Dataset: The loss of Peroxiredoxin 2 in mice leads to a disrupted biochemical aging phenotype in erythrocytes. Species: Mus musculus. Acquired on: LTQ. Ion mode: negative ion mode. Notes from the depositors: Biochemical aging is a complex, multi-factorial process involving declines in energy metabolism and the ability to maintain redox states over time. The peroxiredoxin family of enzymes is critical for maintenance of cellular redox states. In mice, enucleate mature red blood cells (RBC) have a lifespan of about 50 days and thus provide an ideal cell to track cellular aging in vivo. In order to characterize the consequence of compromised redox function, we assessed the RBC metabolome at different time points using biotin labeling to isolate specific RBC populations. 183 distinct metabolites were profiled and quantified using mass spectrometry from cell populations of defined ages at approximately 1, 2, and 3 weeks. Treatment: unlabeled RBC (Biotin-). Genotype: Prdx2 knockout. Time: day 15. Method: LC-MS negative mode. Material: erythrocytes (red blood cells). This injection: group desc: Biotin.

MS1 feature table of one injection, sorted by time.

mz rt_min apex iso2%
529.3 2.28 1.3e3 -
160.1 2.28 1.3e3 -
156.3 2.29 1.8e3 -
266.5 2.29 1.2e3 -
228.1 2.30 1.2e3 -
417.1 2.31 2.0e3 -
245.9 2.31 1.4e3 -
286.5 2.31 1.0e3 -
419.3 2.31 1.0e3 -
142.2 2.32 1.6e3 -
242.4 2.33 1.2e3 -
274.8 2.33 1.1e3 -
391.1 2.34 3.1e3 21
267.0 2.34 1.5e3 -
328.5 2.35 1.3e3 -
383.2 2.36 6.1e3 -
244.2 2.38 1.2e3 -
476.0 2.39 1.2e3 -
329.5 2.39 1.1e3 -
372.7 2.39 1.1e3 -
356.8 2.39 1.0e3 -
328.3 2.42 1.4e3 -
268.6 2.42 1.1e3 -
206.1 2.44 3.3e3 -
476.0 2.44 1.0e3 -
238.1 2.45 2.5e3 -
239.1 2.45 1.5e3 -
222.3 2.45 1.3e3 -
270.3 2.45 1.2e3 -
259.0 2.45 1.0e3 -
417.2 2.47 2.3e3 -
418.3 2.47 1.1e3 -
194.1 2.47 1.0e3 -
328.7 2.48 1.4e3 -
246.1 2.49 1.5e3 -
244.2 2.49 1.2e3 -
296.7 2.49 9.9e2 -
156.4 2.49 2.8e3 -
272.2 2.49 1.9e3 -
315.5 2.49 1.4e3 -
286.4 2.49 1.3e3 -
126.2 2.50 1.0e4 -
160.2 2.50 1.7e3 -
271.3 2.50 1.3e3 -
247.0 2.50 1.2e3 -
237.1 2.52 1.3e3 -
427.2 2.53 7.3e3 -
228.3 2.53 3.3e3 -
375.1 2.53 1.1e3 -
266.5 2.54 1.3e3 -
216.1 2.54 1.3e3 -
350.6 2.55 1.1e3 -
312.6 2.56 1.7e3 -
316.5 2.56 1.5e3 -
278.2 2.57 9.8e2 -
111.1 2.58 2.5e3 -
267.1 2.58 1.1e3 -
328.6 2.59 1.7e3 -
401.2 2.59 1.0e3 -
357.0 2.60 2.1e3 -
242.5 2.60 1.2e3 -
282.4 2.60 1.2e3 -
264.3 2.61 1.2e3 -
268.3 2.62 1.1e3 -
274.9 2.62 1.4e3 -
240.1 2.62 1.2e3 -
226.2 2.63 1.1e3 -
389.1 2.64 3.6e3 -
250.7 2.64 3.2e3 -
418.4 2.65 1.5e3 -
301.1 2.65 1.1e3 -
438.6 2.66 1.0e3 -
286.8 2.67 2.6e3 -
225.2 2.67 2.2e3 -
238.1 2.68 1.3e3 -
329.4 2.68 1.3e3 -
471.3 2.68 7.9e3 -
372.2 2.68 1.1e3 -
237.1 2.69 1.5e3 -
417.2 2.70 1.3e3 -
628.7 2.70 1.1e3 -
361.6 2.70 1.0e3 -
328.7 2.71 1.5e3 -
313.3 2.71 1.0e3 -
187.1 2.72 4.9e3 -
367.2 2.72 1.2e3 -
460.1 2.73 2.4e3 -
245.0 2.73 2.3e3 -
272.7 2.73 1.0e3 -
300.3 2.73 9.8e2 -
206.1 2.74 1.5e3 -
203.1 2.75 2.2e3 -
238.1 2.75 4.1e3 -
239.1 2.75 1.6e3 -
372.7 2.75 1.1e3 -
156.2 2.75 1.1e3 -
266.5 2.76 1.7e3 -
242.4 2.76 1.7e3 -
252.6 2.76 1.7e3 -
176.2 2.76 1.6e3 -
226.3 2.76 1.1e3 -
395.9 2.77 1.3e3 -
216.4 2.77 1.0e3 -
350.2 2.78 1.3e3 -
440.6 2.78 1.3e3 -
334.6 2.78 2.2e3 -
302.5 2.78 9.7e2 -
191.1 2.79 3.5e3 -
312.5 2.79 1.5e3 -
547.0 2.79 1.0e3 -
274.1 2.79 9.7e2 -
311.3 2.80 1.2e3 -
412.5 2.82 1.4e3 -
515.3 2.82 6.2e3 9
413.3 2.82 4.1e3 17
286.9 2.82 1.4e3 -
461.7 2.82 1.3e3 -
434.1 2.82 1.1e3 -
246.6 2.84 1.4e3 -
247.9 2.84 1.1e3 -
328.4 2.85 1.3e3 -
300.3 2.85 9.9e2 -
228.9 2.85 7.7e3 -
316.6 2.85 2.2e3 -
267.0 2.85 1.7e3 -
312.5 2.85 1.2e3 -
286.3 2.85 1.1e3 -
250.3 2.86 2.6e3 -
226.1 2.86 1.1e3 -
252.2 2.86 1.1e3 -
281.3 2.87 2.8e3 -
144.3 2.88 4.1e3 -
285.1 2.88 3.5e3 -
270.1 2.88 2.5e3 -
154.1 2.88 1.8e3 -
329.5 2.88 1.5e3 -
387.1 2.88 1.4e3 -
437.0 2.88 1.3e3 -
863.0 2.88 1.1e3 -
351.2 2.88 1.1e3 -
395.1 2.88 9.8e2 -
421.1 2.89 7.1e3 -
223.1 2.89 3.6e3 -
216.2 2.89 2.7e3 -
639.9 2.89 2.7e3 -
297.4 2.89 2.6e3 -
296.2 2.89 2.4e3 -
217.1 2.89 1.7e3 -
453.2 2.89 1.5e3 -
440.3 2.89 1.4e3 -
321.4 2.89 1.4e3 -
382.1 2.89 1.3e3 -
331.6 2.89 1.2e3 -
419.1 2.90 1.3e4 -
236.0 2.90 1.1e4 30
495.0 2.90 2.3e3 -
643.9 2.90 1.9e3 -
220.2 2.90 1.7e3 -
442.3 2.90 1.4e3 -
265.0 2.90 1.3e3 -
620.2 2.90 1.2e3 -
657.8 2.90 1.1e3 -
385.0 2.90 1.0e3 -
315.7 2.90 9.7e2 -
258.0 2.90 6.3e3 -
215.1 2.90 4.2e3 -
226.7 2.90 2.9e3 -
294.0 2.90 2.6e3 -
232.0 2.90 1.9e3 -
299.8 2.90 1.6e3 -
344.2 2.90 1.6e3 -
478.9 2.90 1.6e3 -
435.0 2.90 1.4e3 -
224.1 2.90 1.2e3 -
295.3 2.90 1.2e3 -
641.8 2.91 2.8e3 -
423.0 2.91 2.2e3 -
278.2 2.91 1.2e3 -
820.9 2.91 1.0e3 -
302.4 2.91 9.7e2 -
313.0 2.92 1.2e3 -
191.2 2.93 1.9e3 -
178.1 2.93 1.0e4 -
365.5 2.93 2.6e3 -
204.2 2.93 1.7e3 -
502.5 2.93 1.5e3 -
373.2 2.93 1.2e3 -
222.1 2.93 1.2e3 -
559.3 2.94 6.9e3 8
241.1 2.94 4.5e3 -
413.2 2.94 2.6e3 17
250.3 2.94 1.8e3 -
267.3 2.94 1.3e3 -
240.4 2.94 1.2e3 -
297.1 2.96 7.6e3 17
110.3 2.96 1.1e3 -
246.4 2.96 1.4e3 -
279.2 2.96 1.3e3 -
252.1 2.97 1.2e3 -
328.6 2.99 1.6e3 -
189.1 2.99 4.7e3 -
326.4 2.99 1.1e3 -
266.8 3.00 2.0e3 -
284.4 3.00 1.8e3 -
300.3 3.01 1.2e3 -
313.8 3.01 1.1e3 -
273.0 3.01 9.6e2 -
440.4 3.02 1.3e3 -
418.4 3.02 1.2e3 -
228.9 3.03 9.0e3 -
540.5 3.03 9.6e2 -
367.2 3.03 9.5e2 -
268.1 3.03 3.0e3 -
160.3 3.03 1.8e3 -
363.2 3.04 1.0e3 -
452.6 3.04 1.0e3 -
603.4 3.05 4.8e3 14
372.8 3.05 1.6e3 -
314.6 3.05 1.2e3 -
364.2 3.06 1.9e3 -
356.7 3.06 1.3e3 -
250.3 3.06 2.6e3 -
313.2 3.06 1.0e3 -
307.3 3.06 9.6e2 -
334.6 3.07 2.3e3 -
350.6 3.07 1.4e3 -
293.1 3.07 1.1e3 -
272.5 3.08 1.5e3 -
218.2 3.08 1.3e3 -
267.3 3.08 1.2e3 -
372.2 3.08 1.0e3 -
266.5 3.09 1.2e3 -
462.1 3.09 6.7e3 -
228.1 3.09 6.0e3 -
464.2 3.09 1.4e3 -
365.3 3.10 9.7e2 -
311.2 3.11 2.9e3 -
385.2 3.11 1.7e3 -
216.3 3.11 1.2e3 -
195.0 3.12 3.1e3 -
507.0 3.12 4.1e3 -
775.8 3.12 2.0e3 -
777.9 3.12 1.1e3 -
289.8 3.13 7.5e3 -
325.8 3.13 7.3e3 -
287.7 3.13 5.5e3 -
511.0 3.13 4.2e3 -
280.1 3.13 4.2e3 -
278.1 3.13 2.9e3 -
279.3 3.13 1.9e3 -
342.1 3.13 1.4e3 -
274.1 3.13 1.3e3 -
301.4 3.13 1.2e3 -
413.4 3.13 1.1e3 -
357.1 3.13 1.1e3 -
431.2 3.13 1.0e3 -
509.0 3.14 6.5e3 -
327.9 3.14 6.1e3 -
316.5 3.14 3.1e3 -
773.7 3.14 2.0e3 -
302.2 3.14 2.0e3 -
298.5 3.14 1.3e3 -
647.4 3.15 7.2e3 8
329.0 3.15 2.4e3 -
333.2 3.15 1.7e3 -
592.4 3.15 1.2e3 -
411.7 3.15 1.5e3 -
409.7 3.15 1.2e3 -
329.8 3.16 1.4e3 -
385.1 3.17 1.5e3 -
268.1 3.17 1.3e3 -
339.4 3.17 1.2e3 -
386.2 3.17 1.1e3 -
321.3 3.17 1.1e3 -
222.2 3.18 1.0e3 -
250.2 3.18 1.3e3 -
521.3 3.18 1.0e3 -
265.1 3.19 1.2e3 -
266.5 3.20 1.4e3 -
432.3 3.20 1.2e3 -
280.5 3.20 1.2e3 -
363.4 3.21 1.0e3 -
462.2 3.21 1.2e4 13
350.3 3.21 1.4e3 -
484.3 3.21 1.4e3 -
205.1 3.22 2.8e3 -
251.6 3.22 1.1e3 -
362.1 3.22 1.1e3 -
287.4 3.23 9.9e2 -
411.9 3.23 9.9e2 -
691.3 3.24 3.5e3 13
329.3 3.24 1.3e3 -
314.8 3.24 1.0e3 -
272.6 3.25 1.6e3 -
286.6 3.25 1.6e3 -
385.1 3.25 1.6e3 -
589.9 3.25 1.1e3 -
372.5 3.25 1.1e3 -
515.3 3.25 9.5e2 -
373.3 3.26 1.2e3 -
417.1 3.27 1.5e3 -
331.8 3.27 1.2e3 -
197.0 3.28 4.6e3 -
202.2 3.28 2.4e3 -
282.3 3.28 1.3e3 -
266.6 3.28 1.4e3 -
332.8 3.28 1.2e3 -
290.9 3.28 9.8e2 -
449.9 3.29 1.2e3 -
204.4 3.29 1.2e3 -
448.7 3.29 1.1e3 -
484.3 3.29 1.1e3 -
460.6 3.29 1.1e3 -
240.1 3.30 5.6e3 -
111.3 3.30 4.1e3 -
301.5 3.30 1.5e3 -
372.8 3.31 3.8e3 -
492.1 3.31 1.3e3 -
526.2 3.31 1.2e3 -
439.9 3.31 1.1e3 -
456.5 3.31 1.0e3 -
287.0 3.31 1.0e3 -
394.9 3.31 9.5e2 -
735.4 3.32 2.0e3 -
328.5 3.32 1.7e3 -
306.4 3.32 1.0e3 -
360.9 3.33 1.6e3 -
244.9 3.34 5.1e3 -
378.7 3.34 1.4e3 -
329.0 3.35 1.9e3 -
208.1 3.36 6.3e3 -
267.1 3.36 1.6e3 -
288.9 3.36 1.1e3 -
433.8 3.36 1.0e3 -
626.8 3.36 9.9e2 -
437.0 3.36 9.7e2 -
345.0 3.36 9.6e2 -
480.4 3.37 9.8e2 -
252.1 3.38 1.1e4 -
253.2 3.38 4.8e3 -
120.4 3.38 3.7e3 -
330.7 3.38 3.4e3 -
418.0 3.38 1.5e3 -
156.2 3.38 1.3e3 -
218.1 3.38 1.1e3 -
309.1 3.38 1.1e3 -
386.5 3.38 1.0e3 -
142.2 3.39 3.1e3 -
350.6 3.39 2.1e3 -
502.3 3.39 1.3e3 -
426.4 3.39 1.1e3 -
216.2 3.39 9.7e2 -
779.5 3.40 1.8e3 -
311.0 3.40 1.4e3 -
363.2 3.40 1.1e3 -
434.5 3.40 1.0e3 -
518.2 3.41 1.7e3 -
208.1 3.41 4.9e3 -
313.2 3.41 3.3e3 -
228.2 3.41 3.1e3 -
267.0 3.41 1.8e3 -
286.9 3.41 1.5e3 -
387.5 3.41 1.0e3 -
357.1 3.41 9.6e2 -
312.9 3.42 4.9e3 -
314.2 3.42 1.7e3 -
246.9 3.42 1.7e3 -
270.3 3.42 1.5e3 -
339.2 3.42 1.2e3 -
259.0 3.42 1.1e3 -
308.6 3.42 9.6e2 -
538.3 3.43 1.2e3 -
302.8 3.43 1.1e3 -
460.2 3.43 1.0e3 -
366.3 3.43 1.0e3 -
478.2 3.43 9.6e2 -
286.5 3.44 1.9e3 -
418.3 3.44 1.9e3 -
268.2 3.44 1.1e3 -
250.3 3.44 1.8e3 -
562.3 3.44 1.3e3 -
451.0 3.44 1.2e3 -
573.2 3.44 1.1e3 -
432.1 3.45 9.0e3 17
454.2 3.45 1.5e3 -
128.2 3.45 1.3e3 -
525.9 3.45 1.1e3 -
528.3 3.45 1.1e3 -
331.4 3.45 1.0e3 -
519.0 3.45 1.0e3 -
370.6 3.45 1.0e3 -
494.0 3.45 9.8e2 -
298.3 3.45 9.5e2 -
237.1 3.46 1.6e3 -
240.2 3.46 1.3e3 -
414.1 3.46 1.2e3 -
359.0 3.46 1.1e3 -
542.2 3.46 1.0e3 -
461.2 3.46 1.0e3 -
823.5 3.47 1.9e3 -
